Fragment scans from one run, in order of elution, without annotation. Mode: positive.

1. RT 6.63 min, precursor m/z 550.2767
strong (>30%): 337.2235 230.1127 229.1524 183.1467
medium (5-30%): 501.1935 369.1385 365.2219 359.1584 303.0978 252.1342 244.0921 241.0802 240.1702 231.1139 217.1342 213.0856 195.0779 177.1092 155.0808 147.0770 136.0723 133.0861

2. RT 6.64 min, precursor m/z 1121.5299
strong (>30%): 1121.5300 594.3214
medium (5-30%): 1119.4673 1106.5209 1105.5090 1104.5084 926.4874 781.4641 595.3252 583.3214 366.2226 365.2160 360.1940 338.2237 337.2223 284.1291 245.1135 230.1131 229.1521
weak (<5%): 827.4370 440.2471 344.1828

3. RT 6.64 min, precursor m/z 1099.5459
strong (>30%): 595.3274 594.3255 365.2176 337.2228
medium (5-30%): 869.3326 741.2609 660.3065 612.2245 596.3305 577.2999 506.2284 440.2504 369.1400 366.2217 359.1601 357.2147 344.1803 338.2226 245.1085 230.1132 229.1502 215.1378

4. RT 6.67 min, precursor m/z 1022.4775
strong (>30%): 1022.4857 924.5021 496.2771
medium (5-30%): 1020.4939 1019.4854 926.5042 925.5038 781.4604 724.3820 596.3485 595.3449 583.3197 497.2795 468.2799 397.2085 383.1904 342.1819 330.1619 284.1182 245.1176 244.1295 229.1537

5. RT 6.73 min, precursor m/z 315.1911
strong (>30%): 152.0544
medium (5-30%): 286.0901 254.1167 243.0483 231.1237 223.1787 206.0491 204.0635 178.0623 171.0815 165.1047 160.0441 158.1150 158.0596 156.0999 153.0571 153.0402 149.0595 135.0290 132.0999 130.0600 102.0887

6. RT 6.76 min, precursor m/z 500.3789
strong (>30%): 359.1196 248.0864 244.0929 233.1298 136.0731 116.0688
medium (5-30%): 392.1526 342.0908 313.1199 272.1585 261.1242 233.1702 231.0641 229.1177 227.0635 217.0984 215.1375 202.1556 185.0491 146.0943 133.0585 120.0763

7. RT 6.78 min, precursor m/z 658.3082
strong (>30%): 267.1334 245.1124
medium (5-30%): 246.1156
weak (<5%): 268.1361 247.1135 244.1301 239.1388 229.1525 229.1248 227.1009 217.1354 199.1068 173.0930 170.0634

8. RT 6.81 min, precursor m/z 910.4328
strong (>30%): 910.4319
medium (5-30%): 797.3512 383.2260 229.1532
weak (<5%): 799.3442 798.3533 649.3364 638.3515 583.3204 406.2051 405.2108 385.2294 384.2274 359.1609 344.1813 286.1758 245.1128 244.1279 230.1558 230.1158 215.1391 211.1425

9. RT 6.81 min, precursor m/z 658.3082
strong (>30%): 267.1332 245.1123
medium (5-30%): 246.1158 227.1019
weak (<5%): 414.2001 268.1329 247.1114 244.1300 229.1562 217.1345 148.0590

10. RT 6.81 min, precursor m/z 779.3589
strong (>30%): 779.3588 680.2918
medium (5-30%): 681.2940 411.1830 366.1620 344.1802 244.1275 229.1539 203.1016
weak (<5%): 634.2792 610.2863 511.2147 412.1884 383.1904 345.1868 340.1476 230.1131 227.1007 183.1464 159.0746 136.0746 133.0843

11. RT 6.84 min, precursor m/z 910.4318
strong (>30%): 910.4321
medium (5-30%): 798.3542 797.3489 383.2257 245.1139 244.1290 229.1536
weak (<5%): 908.4282 405.1961 385.2324 384.2282 355.1654 344.1765 316.1874 233.1295 230.1548 230.1078 226.1163 211.1384 183.1463 169.1324 120.0787

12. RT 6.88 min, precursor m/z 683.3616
strong (>30%): 230.1126
medium (5-30%): 355.1852 231.1142 213.0860
weak (<5%): 356.1885 329.1819 327.1915 244.1300 133.0603

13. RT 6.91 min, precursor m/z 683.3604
strong (>30%): 230.1126
medium (5-30%): 355.1850 231.1149 213.0869
weak (<5%): 356.1891 329.1777 327.1897 244.1276 133.0593

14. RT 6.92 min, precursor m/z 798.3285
strong (>30%): 798.3294 459.1835
medium (5-30%): 575.2139 574.2105 460.1870 441.1729 203.1010
weak (<5%): 780.3141 711.3025 556.2007 528.2065 433.1688 411.1829 372.1498 362.1273 244.1281 230.1128 229.1521 197.1279 183.1443 177.1073 133.0840

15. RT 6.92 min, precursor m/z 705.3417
strong (>30%): 705.3419 688.3147
medium (5-30%): 703.3386 689.3197 617.3322 616.3287 592.3041 591.3031 464.2497 447.2214 379.1392 351.1403 312.1530 284.1240 245.1216 244.1279 230.1139 229.1535 226.1160 211.1446 183.1514 133.0862

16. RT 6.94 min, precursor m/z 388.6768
strong (>30%): 203.1010 197.1270 136.0745
medium (5-30%): 366.1649 355.2616 340.1507 294.1444 277.1523 273.1011 245.1621 225.1228 204.1039 198.1306 189.1456 188.1416 187.0728 185.0885 159.0766 141.0646 137.0743
weak (<5%): 337.2487 231.0570

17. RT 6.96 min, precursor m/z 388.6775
strong (>30%): 203.1015 197.1271 136.0743
medium (5-30%): 383.1898 355.2617 340.1475 337.2516 225.1235 204.1039 198.1298 188.0701 187.0708 185.0910 159.1146 159.0753
weak (<5%): 366.1656 294.1459 261.1192 188.1412 141.0650 137.0776 106.0499

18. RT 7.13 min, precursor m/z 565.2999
strong (>30%): 563.3779 230.1128 221.0914 193.0963
medium (5-30%): 559.2881 469.2420 468.2439 446.2034 339.2055 335.1718 318.1445 231.1169 227.1172 226.1184 213.0857 198.1230 194.0992 133.0603
weak (<5%): 329.1814 243.1311 215.1380 171.1475

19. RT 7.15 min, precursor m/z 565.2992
strong (>30%): 230.1122 226.1183 221.0912 193.0953
medium (5-30%): 563.3750 559.2834 468.2458 446.2004 339.2003 335.1708 318.1448 231.1148 227.1206 213.0855 198.1280 194.0989 133.0855
weak (<5%): 560.2967 469.2505 447.2034 440.2501 243.1327

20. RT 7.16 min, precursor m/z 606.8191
strong (>30%): 337.2228 230.1131 183.1481 136.0730
medium (5-30%): 594.3182 399.1996 365.2183 342.1753 280.1538 252.1316 245.1340 244.1292 231.1184 229.1591 217.1322 215.1346 213.0829 197.1256 177.1085 155.0808 133.0842 116.0670

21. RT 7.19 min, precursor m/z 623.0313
strong (>30%): 623.0312 540.0063 477.9886
medium (5-30%): 558.0169 541.0092 475.9934 455.9847 415.9722 413.9785 393.9682 353.9541 351.9596 331.9483 292.9223 289.9405 229.1534
weak (<5%): 457.9870 311.9417 284.1274 274.9323 269.9363 244.1258

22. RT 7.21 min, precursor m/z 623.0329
strong (>30%): 623.0320 558.0166 540.0064 477.9897
medium (5-30%): 541.0039 475.9919 457.9855 455.9904 415.9683 413.9749 395.9664 393.9706 352.9409 351.9559 333.9452 331.9523 291.9357 289.9446 229.1549
weak (<5%): 353.9554 329.9597 269.9355

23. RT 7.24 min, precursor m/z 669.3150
strong (>30%): 245.1122
medium (5-30%): 408.1774 315.1715 281.1343 262.1364 246.1166 244.1298 234.1462 230.1132 229.1564 226.1216 215.1371 211.1506 199.1054 136.0741 120.0778
weak (<5%): 473.2758 235.1496 227.1063 217.1197 197.1247 173.0901

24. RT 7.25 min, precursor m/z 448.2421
strong (>30%): 448.2381 349.1696
medium (5-30%): 370.1832 363.1796 350.1711 330.1804 271.0545 263.1382 237.1132 209.0591 207.0474 206.1130 201.1250 197.1266 193.0975 187.0965 184.0805 172.0677 171.0462 170.1188 133.0655 120.0777

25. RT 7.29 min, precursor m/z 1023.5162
strong (>30%): 1023.5168
medium (5-30%): 827.4157 384.2305 383.2289 245.1119 244.1284 229.1549
weak (<5%): 911.4463 910.4376 781.4793 584.3199 583.3378 583.2840 539.2796 527.2932 453.2440 344.1790 286.1738 274.0889 243.1297 230.1100 211.1430

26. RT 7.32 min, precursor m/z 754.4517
strong (>30%): 315.2044 287.2100 244.1290
medium (5-30%): 512.3270 511.3282 473.2750 441.2465 440.2511 412.2534 316.2090 302.1684 288.2144 245.1293 229.1534 188.1420 175.1312 174.1268 147.0738
weak (<5%): 474.2731 413.2669 279.1640 116.0679

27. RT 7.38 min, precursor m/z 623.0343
strong (>30%): 623.0331 621.4171 540.0074
medium (5-30%): 558.0164 541.0080 477.9897 475.9924 455.9885 415.9762 413.9767 393.9690 331.9528 289.9420
weak (<5%): 478.9854 457.9833 391.9719 351.9552 333.9442 329.9567 311.9445 229.1527 125.9915

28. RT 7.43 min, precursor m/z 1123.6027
strong (>30%): 780.4267 653.3737 652.3698 583.3235 539.2871 511.2896 472.2385 392.2169 344.1806 295.1631
medium (5-30%): 926.4955 781.4323 624.3777 584.3244 540.2913 473.2446 455.2187 454.2311 393.2235 345.1869 314.1848 227.1016

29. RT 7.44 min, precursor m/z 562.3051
strong (>30%): 486.2681 455.2681 358.2128 344.1792 295.1638 245.1271 229.1184 227.1015 217.1312 199.1057
medium (5-30%): 539.2802 456.2585 392.2162 375.2392 359.2128 342.1854 338.1363 247.1260 246.1254 229.1517 209.0914 170.1171

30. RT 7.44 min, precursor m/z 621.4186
strong (>30%): 621.4200 540.0057
medium (5-30%): 558.0187 477.9936 475.9951 229.1548
weak (<5%): 619.2310 602.0305 541.0130 455.9813 415.9753 393.9716 373.9654 360.1901 351.9563 331.9494 263.1369 244.1313 227.1039 217.1154 211.1453 187.1067

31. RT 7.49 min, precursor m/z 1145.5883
strong (>30%): 1145.5917
medium (5-30%): 799.3182 798.3235 653.3858 539.2803 472.2425 454.2236 376.1864 344.1815 341.1857 326.1997 245.1120 244.1266 230.1100 203.1021
weak (<5%): 780.4348 583.2966 547.2994 512.2372 440.2449 342.1899 227.1012

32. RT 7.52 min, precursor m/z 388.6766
strong (>30%): 203.1007 197.1270 136.0737
medium (5-30%): 366.1674 341.1536 340.1474 337.2533 319.2397 274.1109 229.1111 225.1220 204.1093 199.1089 185.0912 183.1132 171.0644 170.0567 161.1324 159.0786 152.1032 141.0675 137.0772

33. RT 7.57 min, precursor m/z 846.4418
strong (>30%): 437.1924 415.2106 281.1370 135.0785 119.0841
medium (5-30%): 416.2127 147.0641 136.0805 129.0519 120.0871
weak (<5%): 438.1968 417.2171 295.1191 282.1416 133.0632 107.0835

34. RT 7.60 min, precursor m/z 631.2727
strong (>30%): 229.0960
medium (5-30%): 437.1972 276.1176 258.1081 255.1480 241.0804 230.1003 215.0795 184.0738 183.0889 147.0739
weak (<5%): 485.2016 328.1667 283.1387 259.1078 257.0932 240.1032 231.1039 229.1506 188.0674 130.0478 120.0775

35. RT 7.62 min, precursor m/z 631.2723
strong (>30%): 229.0960
medium (5-30%): 276.1171 258.1082 255.1458 241.0817 230.0998 184.0729 183.0908
weak (<5%): 485.1982 356.1623 328.1666 283.1438 257.0919 240.1008 231.1084 229.1532 215.0830 188.0717 183.1491 159.0890 147.0758 130.0536

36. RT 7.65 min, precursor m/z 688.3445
strong (>30%): 363.1458 336.1546 335.1505 229.1540 211.1425 183.1496
medium (5-30%): 460.1982 364.1524 326.2074 268.0717 229.1193 215.1374 212.0989 184.1536 147.0747 116.0696
weak (<5%): 340.1394 263.1444 250.0594 245.1241 212.1479 195.1101

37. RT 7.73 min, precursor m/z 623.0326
strong (>30%): 623.0318 558.0178 540.0071 477.9888
medium (5-30%): 541.0100 539.9474 475.9948 457.9875 455.9881 415.9718 413.9754 393.9702 351.9532 331.9508 329.9576 290.9286 289.9397 229.1556
weak (<5%): 478.9745 395.9699 333.9457 287.9461

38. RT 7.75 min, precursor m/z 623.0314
strong (>30%): 623.0328 558.0165 540.0050 477.9889
medium (5-30%): 541.0061 475.9935 457.9833 455.9838 415.9755 413.9748 395.9644 393.9693 373.9649 351.9599 331.9519 329.9529 291.9352 289.9429 269.9357 244.1262 229.1545
weak (<5%): 311.9485

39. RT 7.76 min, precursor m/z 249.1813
strong (>30%): 130.0635
medium (5-30%): 246.1091 222.0951 174.1301 160.1076 131.0689 124.0831 103.0522
weak (<5%): 247.0789 184.1092 183.1106 161.1176 145.0885 136.0529 134.1029 133.0439 132.0702 125.0837

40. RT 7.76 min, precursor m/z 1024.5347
strong (>30%): 652.3719 583.3282 539.2883 511.2923 392.2143 295.1639 245.1125
medium (5-30%): 780.4270 653.3737 584.3224 540.2913 512.2921 486.2596 455.2640 393.2230 373.1740 356.1392 355.1575 342.1778 314.1867 296.1692 209.0906

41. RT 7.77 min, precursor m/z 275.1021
strong (>30%): 202.0860 184.0737 156.0781
medium (5-30%): 240.0629 203.0901 198.0553 185.0805 183.0897 168.0777 160.0944 159.0883 129.0716
weak (<5%): 273.0969 188.0710 186.0935 175.0894 174.0924 167.0765 147.0658 146.0629 128.0602 118.0706

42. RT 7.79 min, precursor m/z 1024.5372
strong (>30%): 652.3691 583.3242 540.2903 539.2877 511.2908 392.2172 295.1633 245.1134
medium (5-30%): 780.4310 653.3730 624.3769 584.3207 512.2877 455.2650 427.2716 393.2189 373.1741 356.1522 355.1612 342.1807 314.1862 296.1697

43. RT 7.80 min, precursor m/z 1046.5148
strong (>30%): 1046.5184
medium (5-30%): 245.1142
weak (<5%): 827.4244 728.3184 654.3784 653.3743 583.3218 541.2959 539.2828 440.2521 393.2186 373.1650 344.1854 342.1755 321.1659 292.0999 274.0855 244.1266 230.1136 230.0950 229.1535 212.1030

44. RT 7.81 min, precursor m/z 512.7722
strong (>30%): 245.1140
medium (5-30%): 486.2720 472.2907 455.2624 427.2702 392.2202 358.2126 355.1624 343.1857 342.1799 314.1906 296.1689 295.1631 283.1297 246.1144 227.1050 217.1322 209.0967 207.1100 170.1138 120.0810 116.0681

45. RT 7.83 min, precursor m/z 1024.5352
strong (>30%): 653.3732 652.3701 583.3232 539.2857 511.2893 392.2172 373.1700 295.1645 245.1116
medium (5-30%): 781.4348 780.4275 654.3763 584.3252 540.2910 512.2950 455.2614 393.2234 356.1457 355.1616 342.1798 314.1840 296.1670

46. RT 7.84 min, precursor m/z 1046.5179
strong (>30%): 1046.5197
weak (<5%): 918.4782 917.4905 691.3701 653.3726 652.3725 584.3256 583.3217 540.2852 393.2205 344.1779 292.1003 274.0937 247.1261 245.1124 244.1270 230.1070 229.1507 195.1147 186.1203 186.0777 184.1150

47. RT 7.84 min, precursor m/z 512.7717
strong (>30%): 295.1631 245.1148
medium (5-30%): 486.2870 486.2620 472.2875 456.2685 455.2647 427.2678 392.2180 375.2439 358.2086 355.1652 342.1811 296.1647 283.1262 246.1269 227.0978 217.1301 195.1203 148.0575 130.0676 120.0815

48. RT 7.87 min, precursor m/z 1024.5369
strong (>30%): 652.3710 583.3225 539.2865 511.2912 392.2168 295.1645 245.1126
medium (5-30%): 781.4330 780.4272 653.3737 584.3254 540.2886 512.2954 486.2720 455.2658 393.2213 373.1695 356.1452 355.1593 342.1826 314.1853 296.1664

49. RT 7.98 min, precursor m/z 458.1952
strong (>30%): 229.1536
medium (5-30%): 285.2379 230.1582 213.0643 202.0522 195.0589 183.1487
weak (<5%): 355.1309 315.1514 262.1170 258.1077 254.0906 229.0677 214.0685 213.1024 203.0519 197.1265 194.1850 187.0741 170.0551 154.0506 116.0683

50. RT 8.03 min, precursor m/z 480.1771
strong (>30%): 480.1775 367.0915
medium (5-30%): 434.2090 434.1844 368.0961 340.1022 304.1329 284.1268 276.1245 270.0368 251.1343 242.1167 222.1198 207.1160 197.1310 183.0854 172.1157 170.0856 170.0571 169.0850 167.0450 159.0932

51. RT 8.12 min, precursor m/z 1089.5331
strong (>30%): 714.3384 601.2587 454.1933 376.1862 261.1238
medium (5-30%): 715.3688 602.2566 573.2562 507.2935 489.2715 455.1966 377.1943 373.1743 344.1789 326.2084 279.1350 262.1269 245.1164 233.1266 229.1505 203.0992 116.0698

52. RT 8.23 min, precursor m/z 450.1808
strong (>30%): 321.1223 245.1056 130.0645
medium (5-30%): 322.1247 303.1094 276.1197 275.1162 259.1247 257.1059 246.1138 232.0999 158.0582
weak (<5%): 323.1296 285.0986 258.1081 247.1127 243.0884 218.0966 201.1006 176.1413 158.1009 140.0702

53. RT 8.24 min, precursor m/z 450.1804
strong (>30%): 321.1218 245.1064 130.0637
medium (5-30%): 322.1276 303.1086 285.1003 275.1173 259.1229 258.1147 257.1073 246.1122 232.0990 158.0594 131.0689
weak (<5%): 323.1211 276.1251 257.1483 247.1176 233.1009 176.1435 160.0676 140.0674

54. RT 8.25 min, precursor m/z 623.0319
strong (>30%): 623.0330 540.0066 477.9892
medium (5-30%): 559.0229 558.0139 541.0107 475.9940 457.9857 455.9856 415.9771 413.9732 395.9643 393.9692 373.9647 353.9531 351.9618 331.9546 289.9432 284.1236 274.9346 269.9389 186.1187

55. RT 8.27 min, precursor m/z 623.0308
strong (>30%): 623.0328 540.0067 477.9897
medium (5-30%): 558.0146 541.0070 475.9955 457.9839 455.9860 415.9705 413.9760 393.9692 353.9545 351.9626 331.9569 329.9561 311.9498 290.9269 289.9441 269.9317 186.1209
weak (<5%): 395.9647 291.9405

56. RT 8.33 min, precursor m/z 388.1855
strong (>30%): 229.0939 185.0773 184.0732
medium (5-30%): 257.0904 232.1193 230.0970 213.1264 212.0767 198.0841 197.0931 196.0764 188.0707 186.0732 183.0903 168.0790 159.0930 156.0744 146.0629 136.0768 133.0613 130.0637
weak (<5%): 153.9976

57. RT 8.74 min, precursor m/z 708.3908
strong (>30%): 244.1285
medium (5-30%): 367.2065 366.1967 291.1268 269.1479 245.1302 227.1132 213.1535 147.0730
weak (<5%): 708.3803 440.1886 437.1806 364.1363 343.1963 338.2001 324.1310 241.1496 215.1375 211.1374 178.9460 173.0842 169.1327

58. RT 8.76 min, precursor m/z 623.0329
strong (>30%): 623.0312 558.0158 540.0059 477.9904
medium (5-30%): 559.0191 541.0054 475.9953 457.9817 455.9867 415.9756 413.9776 395.9632 393.9699 391.9692 351.9594 349.9633 333.9483 331.9536 311.9482 289.9425
weak (<5%): 269.9377 125.9913

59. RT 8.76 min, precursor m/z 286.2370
strong (>30%): 171.0127
medium (5-30%): 268.2243 245.0917 237.0966 223.1510 186.0895 178.1312 173.0124 172.9934 172.0173 155.0201 154.9943 143.0361 138.0654 137.0044 122.1055 121.0112 110.0715

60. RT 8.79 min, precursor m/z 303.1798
strong (>30%): 171.0130
medium (5-30%): 303.1779 238.0988 237.0949 221.1030 203.0910 189.0267 173.0189 172.0187 155.0169 153.0031 149.0594 137.0071 121.0130 100.0162
weak (<5%): 301.1497 281.9653 192.0245 170.9869 136.0907 122.0691 105.9798

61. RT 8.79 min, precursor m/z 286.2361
strong (>30%): 171.0124 155.0174
medium (5-30%): 173.0094 172.0149 156.9938 153.0031 132.0983 121.0097 110.0668
weak (<5%): 251.1603 223.1563 203.0896 199.0998 196.0789 183.1500 178.1321 173.1295 156.0948 156.0165 139.0213 137.0125 116.0658

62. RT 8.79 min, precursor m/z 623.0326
strong (>30%): 623.0322 558.0178 540.0072 477.9885
medium (5-30%): 541.0079 475.9930 455.9874 415.9704 413.9754 393.9691 373.9560 351.9560 331.9517 289.9416 269.9429 229.1523
weak (<5%): 602.0275 457.9857 353.9584 333.9490 332.9349 287.9453

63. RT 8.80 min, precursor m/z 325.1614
strong (>30%): 171.0132
medium (5-30%): 303.1834 280.1398 237.0934 221.1046 213.0628 211.1405 185.0666 179.0797 172.0146 167.0616 155.0178 153.0040 137.0081 119.0169
weak (<5%): 323.2027 238.0982 235.1095 203.0922 197.0873 151.0811 106.0275

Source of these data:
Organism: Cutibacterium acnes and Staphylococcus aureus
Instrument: maXis
Study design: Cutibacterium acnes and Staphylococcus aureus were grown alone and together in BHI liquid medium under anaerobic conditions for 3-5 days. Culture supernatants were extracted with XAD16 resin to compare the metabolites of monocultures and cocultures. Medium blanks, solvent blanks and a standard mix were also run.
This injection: strain: KPA171202 and JE2; medium: BHI liquid medium; material: culture supernatant XAD16 extract; setting: anaerobic culture; method: C18 reversed phase, ESI positive, maXis Q-TOF; treatment: coculture
Study: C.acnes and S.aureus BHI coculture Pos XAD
